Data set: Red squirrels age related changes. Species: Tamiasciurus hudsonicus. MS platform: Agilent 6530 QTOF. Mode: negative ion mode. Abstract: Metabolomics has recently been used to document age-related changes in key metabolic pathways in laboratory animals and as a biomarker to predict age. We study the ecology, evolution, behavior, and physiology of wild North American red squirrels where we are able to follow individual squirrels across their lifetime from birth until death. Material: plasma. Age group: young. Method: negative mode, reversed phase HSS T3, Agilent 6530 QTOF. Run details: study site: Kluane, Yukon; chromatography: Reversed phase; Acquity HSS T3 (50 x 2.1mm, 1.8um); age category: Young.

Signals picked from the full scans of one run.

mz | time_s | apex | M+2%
465.272 | 1296 | 1.7e3 | -
405.260 | 1296 | 1.3e3 | -
445.292 | 1296 | 1.3e3 | -
293.212 | 1297 | 3.3e3 | -
489.358 | 1297 | 2.5e3 | -
378.267 | 1297 | 1.4e3 | -
793.435 | 1297 | 1.3e3 | -
280.622 | 1297 | 1.2e3 | -
381.256 | 1297 | 1.1e3 | -
163.897 | 1298 | 2.6e3 | -
201.889 | 1298 | 1.2e3 | -
555.428 | 1298 | 2.7e3 | -
502.271 | 1299 | 6.5e3 | 40
580.289 | 1299 | 3.1e3 | 11
173.926 | 1299 | 2.5e3 | -
494.290 | 1299 | 2.0e3 | -
484.304 | 1300 | 5.3e3 | -
525.343 | 1300 | 3.1e3 | -
119.908 | 1300 | 2.2e3 | -
129.937 | 1300 | 2.2e3 | -
465.275 | 1300 | 2.0e3 | -
515.309 | 1300 | 1.6e3 | -
474.271 | 1300 | 1.4e3 | -
475.292 | 1300 | 4.0e3 | -
136.892 | 1300 | 2.0e3 | -
665.392 | 1300 | 1.2e3 | -
586.316 | 1301 | 1.9e3 | -
192.928 | 1301 | 1.1e3 | -
431.282 | 1302 | 5.0e3 | -
335.221 | 1302 | 2.1e3 | -
401.195 | 1302 | 3.7e3 | -
312.382 | 1302 | 1.7e3 | -
649.394 | 1302 | 1.5e3 | -
463.163 | 1302 | 1.4e3 | -
667.415 | 1302 | 1.4e3 | -
630.303 | 1303 | 4.2e3 | -
394.151 | 1303 | 3.2e3 | -
359.223 | 1303 | 2.8e3 | -
391.165 | 1303 | 2.3e3 | -
347.200 | 1303 | 2.2e3 | -
